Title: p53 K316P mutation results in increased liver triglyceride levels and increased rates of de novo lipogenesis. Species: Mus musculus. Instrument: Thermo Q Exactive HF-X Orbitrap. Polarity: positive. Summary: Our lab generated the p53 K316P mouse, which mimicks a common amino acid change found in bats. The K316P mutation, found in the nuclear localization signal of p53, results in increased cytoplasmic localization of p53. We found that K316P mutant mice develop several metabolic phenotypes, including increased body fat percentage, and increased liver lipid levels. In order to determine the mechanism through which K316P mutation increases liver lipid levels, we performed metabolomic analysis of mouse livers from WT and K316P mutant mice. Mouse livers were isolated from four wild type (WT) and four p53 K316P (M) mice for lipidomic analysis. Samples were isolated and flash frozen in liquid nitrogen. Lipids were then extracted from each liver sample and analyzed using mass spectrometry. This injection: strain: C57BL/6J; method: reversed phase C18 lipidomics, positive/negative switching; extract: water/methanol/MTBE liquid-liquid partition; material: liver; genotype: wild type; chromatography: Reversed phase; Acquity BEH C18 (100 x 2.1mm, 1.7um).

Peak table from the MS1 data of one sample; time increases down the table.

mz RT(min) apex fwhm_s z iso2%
297.242 2.03 3.5e6 19 - -
468.369 2.03 3.4e6 27 1 -
340.294 2.03 2.2e6 25 - -
591.510 2.03 2.0e6 18 1 -
542.324 2.03 2.0e6 13 1 -
301.266 2.03 1.1e6 21 - -
398.382 2.03 1.1e6 24 - -
209.154 2.03 8.7e5 21 - -
395.363 2.03 7.5e5 34 - -
613.492 2.05 8.9e6 20 - -
218.716 2.05 6.9e5 11 - -
597.518 2.05 6.4e5 18 - -
383.363 2.09 3.5e6 26 - -
303.270 2.09 2.3e6 22 - -
251.237 2.12 2.3e7 19 1 -
339.289 2.12 6.5e6 21 - -
614.495 2.12 3.4e6 20 - -
298.265 2.12 3.4e6 21 1 -
329.167 2.12 1.1e6 5 - -
212.201 2.12 5.5e5 27 - -
334.214 2.14 1.1e7 26 1 -
320.247 2.14 3.9e6 28 - -
559.520 2.14 2.8e6 18 1 -
422.327 2.14 1.1e6 17 1 -
531.377 2.14 1.0e6 60 - -
219.211 2.14 9.5e5 28 - -
487.351 2.14 9.4e5 22 1 -
446.399 2.14 7.5e5 25 - -
262.253 2.14 7.4e5 23 - -
545.393 2.14 5.5e5 44 - -
261.221 2.16 2.0e7 22 1 -
233.226 2.16 9.5e6 27 1 -
243.211 2.16 5.4e6 26 1 -
430.404 2.16 2.0e6 22 1 -
384.366 2.16 9.4e5 20 - -
482.384 2.16 8.6e5 26 1 -
344.256 2.16 6.0e5 25 - -
355.332 2.18 7.5e5 29 - -
284.258 2.18 5.7e5 28 - -
518.324 2.21 9.1e6 19 1 6
397.379 2.21 4.3e6 22 - -
298.246 2.21 7.4e5 21 - -
372.311 2.23 2.5e6 15 1 -
655.316 2.25 7.2e5 17 1 -
475.351 2.27 6.1e6 28 1 -
898.609 2.30 5.3e5 19 1 -
590.322 2.34 2.4e6 19 1 -
550.329 2.34 6.4e5 19 - -
332.256 2.36 1.3e6 31 1 101
854.584 2.36 1.2e6 20 1 -
491.325 2.36 1.2e6 24 1 -
310.274 2.36 8.2e5 32 - -
1087.672 2.36 6.0e5 16 - -
398.327 2.38 4.3e6 16 1 -
810.558 2.38 2.0e6 24 1 -
468.309 2.38 1.8e6 19 1 -
356.233 2.41 1.9e6 20 1 -
316.240 2.41 1.1e6 19 1 -
526.328 2.41 9.1e5 20 1 -
766.531 2.43 2.7e6 24 1 13
253.253 2.43 1.5e6 24 1 -
341.305 2.43 1.3e6 28 - -
322.272 2.43 1.2e6 25 - -
299.258 2.43 1.1e6 27 1 -
298.274 2.45 1.0e7 27 1 3
526.293 2.45 3.0e6 19 1 -
448.342 2.45 3.0e6 18 1 -
385.274 2.45 1.6e6 19 1 -
226.217 2.45 1.0e6 19 - -
603.472 2.45 8.5e5 42 - -
425.214 2.47 8.2e6 17 1 4
566.322 2.47 5.9e6 15 1 -
722.505 2.47 3.7e6 24 1 12
403.233 2.47 1.5e6 15 1 -
582.295 2.47 1.5e6 12 1 -
507.248 2.47 7.9e5 15 1 -
605.488 2.47 7.1e5 46 - -
554.489 2.47 6.1e5 28 - -
501.367 2.47 5.9e5 36 - -
678.479 2.50 4.4e6 24 1 20
281.248 2.50 2.0e6 21 1 -
441.189 2.50 1.5e6 17 1 -
1063.673 2.50 1.0e6 9 1 19
340.321 2.50 8.9e5 21 - -
568.505 2.50 7.1e5 25 1 -
334.272 2.50 6.9e5 33 - -
399.395 2.50 6.6e5 20 - -
636.461 2.50 6.2e5 22 - -
511.422 2.50 5.8e5 21 - -
358.229 2.52 7.0e5 17 - -
342.311 2.52 6.5e5 23 - -
639.495 2.52 6.4e5 41 - -
494.324 2.54 1.4e7 20 1 5
442.368 2.54 8.6e5 11 1 -
296.295 2.54 5.2e5 43 - -
424.342 2.56 1.7e7 15 1 4
634.453 2.56 4.8e6 23 1 -
502.329 2.56 2.7e6 10 1 -
505.340 2.56 2.6e6 27 1 -
649.513 2.56 7.1e5 29 - -
657.505 2.56 6.1e5 45 - -
516.307 2.56 5.8e5 16 1 -
646.487 2.56 5.6e5 50 - -
489.366 2.59 1.6e7 27 1 5
542.322 2.59 1.4e7 12 1 -
590.427 2.59 4.3e6 23 1 8
346.272 2.59 4.2e6 22 1 -
503.382 2.59 4.2e6 31 1 5
570.356 2.59 3.6e6 14 1 4
558.296 2.59 3.6e6 12 1 8
348.287 2.59 1.9e6 21 1 -
483.249 2.59 1.7e6 10 1 -
1039.672 2.59 1.6e6 9 1 19
339.301 2.59 1.4e6 19 1 -
308.295 2.59 1.1e6 21 - -
661.479 2.59 1.0e6 50 - -
650.495 2.59 8.1e5 20 - -
642.247 2.59 7.1e5 10 1 -
442.353 2.59 6.9e5 13 1 -
574.259 2.59 6.8e5 12 1 -
621.483 2.59 6.7e5 46 1 -
573.400 2.59 5.5e5 17 - -
502.293 2.61 2.5e6 19 1 7
324.290 2.61 1.9e6 24 - -
361.274 2.61 1.8e6 20 1 -
307.263 2.61 1.6e6 24 1 -
645.483 2.63 1.3e6 59 - -
546.400 2.67 3.2e6 22 1 -
366.337 2.69 2.1e6 18 1 -
519.357 2.69 5.7e5 28 - -
337.274 2.72 9.4e5 22 - -
502.374 2.74 2.0e6 22 - -
478.293 2.74 1.1e6 13 1 -
491.383 2.76 6.1e5 14 1 -
485.347 2.76 5.1e5 21 1 -
450.358 2.82 1.2e6 16 1 -
458.348 2.82 9.2e5 21 - -
482.325 2.84 2.8e6 19 1 5
419.277 2.84 5.7e5 19 1 -
546.356 2.87 9.5e6 20 1 5
282.279 2.89 3.7e6 46 1 -
556.442 2.97 5.4e5 60 - -
278.248 3.01 3.4e6 27 1 -
508.341 3.01 8.8e5 23 1 -
365.194 3.08 9.2e5 14 1 -
341.269 3.14 6.2e5 15 - -
250.178 3.14 6.0e5 41 - -
400.342 3.16 2.4e7 16 1 4
517.398 3.16 1.9e6 33 - -
284.295 3.16 6.0e5 15 - -
476.373 3.18 1.2e6 14 1 -
630.470 3.18 9.1e5 51 - -
302.305 3.21 8.2e5 8 - -
707.518 3.21 8.1e5 15 - -
914.543 3.21 7.7e5 11 1 -
663.245 3.21 6.9e5 18 - -
877.804 3.21 6.5e5 8 - -
607.503 3.21 6.4e5 8 - -
606.471 3.21 6.3e5 14 - -
864.530 3.23 3.9e6 11 1 -
572.372 3.23 1.4e6 12 1 -
1933.892 3.23 7.7e5 7 - -
649.512 3.23 7.1e5 34 - -
518.401 3.23 6.9e5 25 - -
595.258 3.23 6.4e5 22 - -
228.232 3.25 2.6e7 12 1 -
218.725 3.25 1.5e6 12 - -
336.326 3.25 1.0e6 27 - -
378.336 3.25 9.0e5 12 - -
1928.927 3.25 7.5e5 8 - -
608.485 3.25 5.8e5 12 - -
1926.927 3.28 1.1e6 10 - -
283.263 3.28 9.9e5 16 - -
1291.130 3.28 7.3e5 7 - -
418.330 3.28 5.5e5 19 - -
426.358 3.32 2.8e7 15 1 4
376.319 3.32 1.9e6 28 - -
342.337 3.32 1.6e6 16 - -
641.510 3.32 1.4e6 41 1 -
1294.112 3.32 7.9e5 8 - -
365.278 3.32 7.0e5 15 - -
374.303 3.37 1.9e6 31 1 -
352.321 3.37 1.8e6 23 - -
623.500 3.37 1.3e6 35 - -
634.500 3.37 1.2e6 15 1 -
580.360 3.37 1.1e6 19 - -
580.293 3.37 9.9e5 21 - -
1203.858 3.37 8.7e5 25 - -
1046.712 3.37 7.5e5 7 - -
674.507 3.37 7.3e5 18 - -
544.337 3.39 4.7e6 12 1 -
618.246 3.39 1.7e6 21 - -
560.311 3.39 1.1e6 14 - -
485.263 3.39 1.0e6 13 - -
419.256 3.39 6.6e5 15 - -
607.503 3.39 6.1e5 14 - -
444.369 3.39 6.1e5 13 - -
478.329 3.41 2.1e7 17 1 5
534.296 3.41 1.3e7 15 1 10
1013.654 3.41 1.1e7 8 1 19
